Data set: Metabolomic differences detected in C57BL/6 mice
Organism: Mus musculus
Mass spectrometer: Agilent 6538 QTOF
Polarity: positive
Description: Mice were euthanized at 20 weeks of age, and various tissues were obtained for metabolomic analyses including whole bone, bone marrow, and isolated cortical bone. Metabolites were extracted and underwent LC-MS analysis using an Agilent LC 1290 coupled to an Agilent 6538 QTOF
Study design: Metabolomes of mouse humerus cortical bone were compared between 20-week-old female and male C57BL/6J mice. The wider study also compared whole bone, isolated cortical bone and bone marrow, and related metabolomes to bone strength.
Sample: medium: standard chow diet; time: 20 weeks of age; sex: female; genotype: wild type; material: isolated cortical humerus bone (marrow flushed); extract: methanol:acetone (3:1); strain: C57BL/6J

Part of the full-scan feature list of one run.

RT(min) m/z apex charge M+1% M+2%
3.66 254.816 3.7e3 - - -
3.66 196.860 2.8e3 - - -
3.66 450.747 2.2e3 - - -
3.66 406.768 2.1e3 - - -
3.66 460.777 2.0e3 - - -
3.66 282.821 1.9e3 - - -
3.66 440.717 1.7e3 - - -
3.66 864.615 1.6e3 - - -
3.66 274.876 1.6e3 - - -
3.66 702.638 1.6e3 - - -
3.66 840.609 1.3e3 - - -
3.66 1153.693 1.2e3 - - -
3.68 602.695 2.3e3 - - -
3.68 534.709 2.2e3 - - -
3.68 138.904 2.1e3 - - -
3.68 542.740 2.1e3 - - -
3.68 1149.716 1.8e3 - - -
3.68 600.698 1.7e3 - - -
3.68 722.691 1.7e3 - - -
3.68 856.582 1.6e3 - - -
3.68 398.735 1.6e3 - - -
3.68 662.652 1.6e3 - - -
3.68 798.625 1.5e3 - - -
3.68 524.679 1.5e3 - - -
3.68 597.889 1.4e3 - - -
3.68 146.115 1.3e3 - - -
3.68 802.571 1.2e3 - - -
3.70 222.864 5.3e3 - - -
3.70 266.846 3.8e3 - - -
3.70 272.787 2.8e3 - - -
3.70 544.735 2.7e3 - - -
3.70 424.737 2.4e3 - - -
3.70 812.602 1.7e3 - - -
3.70 728.640 1.7e3 - - -
3.70 747.480 1.6e3 - - -
3.70 492.727 1.5e3 - - -
3.70 212.835 1.4e3 - - -
3.70 652.619 1.4e3 - - -
3.70 466.724 1.3e3 - - -
3.70 882.586 1.3e3 - - -
3.70 888.534 1.2e3 - - -
3.72 224.862 4.3e3 - - -
3.72 416.797 2.8e3 - - -
3.72 358.841 2.3e3 - - -
3.72 680.714 1.9e3 - - -
3.72 796.621 1.8e3 - - -
3.72 618.671 1.7e3 - - -
3.72 854.584 1.6e3 - - -
3.72 938.549 1.5e3 - - -
3.72 940.543 1.4e3 - - -
3.72 870.558 1.3e3 - - -
3.75 280.824 2.5e3 - - -
3.75 202.175 2.1e3 - - -
3.75 486.778 1.8e3 - - -
3.75 982.528 1.6e3 - - -
3.75 686.652 1.5e3 - - -
3.75 788.592 1.5e3 - - -
3.75 770.619 1.4e3 - - -
3.75 650.621 1.4e3 - - -
3.75 846.551 1.4e3 - - -
3.75 286.765 1.3e3 - - -
3.75 420.789 1.3e3 - - -
3.75 776.568 1.2e3 - - -
3.75 1076.510 1.1e3 - - -
3.75 996.503 1.1e3 - - -
3.77 738.673 2.2e3 - - -
3.77 880.591 1.9e3 - - -
3.77 422.739 1.9e3 - - -
3.77 748.697 1.8e3 - - -
3.77 623.316 1.8e3 - - -
3.77 644.674 1.7e3 - - -
3.77 568.745 1.7e3 - - -
3.77 924.565 1.7e3 - - -
3.77 922.569 1.6e3 - - -
3.77 786.601 1.6e3 - - -
3.77 558.712 1.3e3 - - -
3.77 830.575 1.3e3 - - -
3.79 1165.692 3.7e3 1 55 32
3.79 116.887 3.6e3 - - -
3.79 418.794 2.8e3 - - -
3.79 408.763 2.7e3 - - -
3.79 434.765 2.3e3 - - -
3.79 1169.665 2.0e3 - - -
3.79 223.140 2.0e3 - - -
3.79 163.125 1.8e3 - - -
3.79 738.663 1.8e3 - - -
3.79 432.766 1.7e3 - - -
3.79 804.572 1.6e3 - - -
3.79 614.724 1.5e3 - - -
3.79 526.769 1.5e3 - - -
3.79 814.596 1.5e3 - - -
3.79 998.492 1.4e3 - - -
3.79 898.564 1.4e3 - - -
3.79 474.752 1.4e3 - - -
3.79 1050.516 1.2e3 - - -
3.79 1100.533 1.2e3 - - -
3.79 616.675 1.1e3 - - -
3.82 139.100 3.7e3 - - -
3.82 238.836 3.0e3 - - -
3.82 612.725 2.4e3 - - -
3.82 628.336 2.2e3 - - -
3.82 670.680 1.9e3 - - -
3.82 696.686 1.9e3 - - -
3.82 638.727 1.9e3 - - -
3.82 744.611 1.8e3 - - -
3.82 806.655 1.8e3 - - -
3.82 950.580 1.6e3 - - -
3.82 560.711 1.6e3 - - -
3.82 500.757 1.5e3 - - -
3.82 712.657 1.5e3 - - -
3.82 964.552 1.5e3 - - -
3.82 1142.503 1.4e3 - - -
3.82 736.670 1.4e3 - - -
3.82 908.587 1.3e3 - - -
3.82 576.685 1.3e3 - - -
3.82 1000.580 1.2e3 - - -
3.82 888.621 1.2e3 - - -
3.84 604.318 5.5e3 - - -
3.84 208.152 4.2e3 - - -
3.84 240.834 2.9e3 - - -
3.84 229.149 2.4e3 - - -
3.84 442.800 2.3e3 - - -
3.84 554.765 2.3e3 - - -
3.84 712.667 1.9e3 - - -
3.84 874.642 1.9e3 - - -
3.84 387.133 1.8e3 - - -
3.84 628.694 1.8e3 - - -
3.84 570.745 1.8e3 - - -
3.84 906.594 1.7e3 - - -
3.84 360.833 1.7e3 - - -
3.84 470.805 1.7e3 - - -
3.84 702.629 1.6e3 - - -
3.84 930.601 1.4e3 - - -
3.84 694.686 1.4e3 - - -
3.84 775.366 1.4e3 - - -
3.84 100.914 1.4e3 - - -
3.84 1042.566 1.3e3 - - -
3.84 1128.529 1.2e3 - - -
3.84 992.554 1.2e3 - - -
3.86 250.862 4.8e3 - - -
3.86 149.110 2.6e3 - - -
3.86 687.263 2.1e3 - - -
3.86 1026.588 1.9e3 - - -
3.86 774.698 1.8e3 - - -
3.86 412.851 1.8e3 - - -
3.86 664.731 1.8e3 - - -
3.86 680.705 1.8e3 - - -
3.86 1058.540 1.6e3 - - -
3.86 916.622 1.6e3 - - -
3.86 1010.616 1.4e3 - - -
3.86 1018.560 1.4e3 - - -
3.86 932.600 1.4e3 - - -
3.86 1032.545 1.4e3 - - -
3.86 892.616 1.3e3 - - -
3.86 458.771 1.3e3 - - -
3.86 626.699 1.3e3 - - -
3.86 1002.579 1.1e3 - - -
3.86 376.808 1.1e3 - - -
3.88 636.409 4.7e3 - - -
3.88 208.147 4.4e3 - - -
3.88 426.825 3.8e3 - - -
3.88 697.292 3.6e3 - - -
3.88 671.292 3.4e3 - - -
3.88 562.797 2.8e3 - - -
3.88 292.208 2.6e3 - - -
3.88 266.840 2.2e3 - - -
3.88 410.854 2.2e3 - - -
3.88 714.748 2.1e3 - - -
3.88 200.064 2.0e3 - - -
3.88 764.673 2.0e3 - - -
3.88 832.661 1.9e3 - - -
3.88 484.785 1.9e3 - - -
3.88 384.844 1.8e3 - - -
3.88 848.636 1.7e3 - - -
3.88 510.784 1.7e3 - - -
3.88 762.674 1.5e3 - - -
3.88 846.637 1.5e3 - - -
3.88 974.581 1.4e3 - - -
3.88 778.643 1.3e3 - - -
3.88 1070.565 1.2e3 - - -
3.91 264.839 5.2e3 - - -
3.91 104.954 3.4e3 - - -
3.91 428.825 3.1e3 - - -
3.91 314.187 3.0e3 - - -
3.91 655.349 2.6e3 2 53 -
3.91 639.378 2.5e3 - - -
3.91 706.718 2.1e3 - - -
3.91 578.774 2.0e3 - - -
3.91 772.705 1.9e3 - - -
3.91 570.737 1.9e3 - - -
3.91 620.758 1.8e3 - - -
3.91 984.610 1.8e3 - - -
3.91 502.751 1.8e3 - - -
3.91 678.711 1.8e3 - - -
3.91 374.813 1.7e3 - - -
3.91 884.674 1.7e3 - - -
3.91 926.654 1.7e3 - - -
3.91 1110.559 1.6e3 - - -
3.91 816.682 1.5e3 - - -
3.91 1008.613 1.4e3 - - -
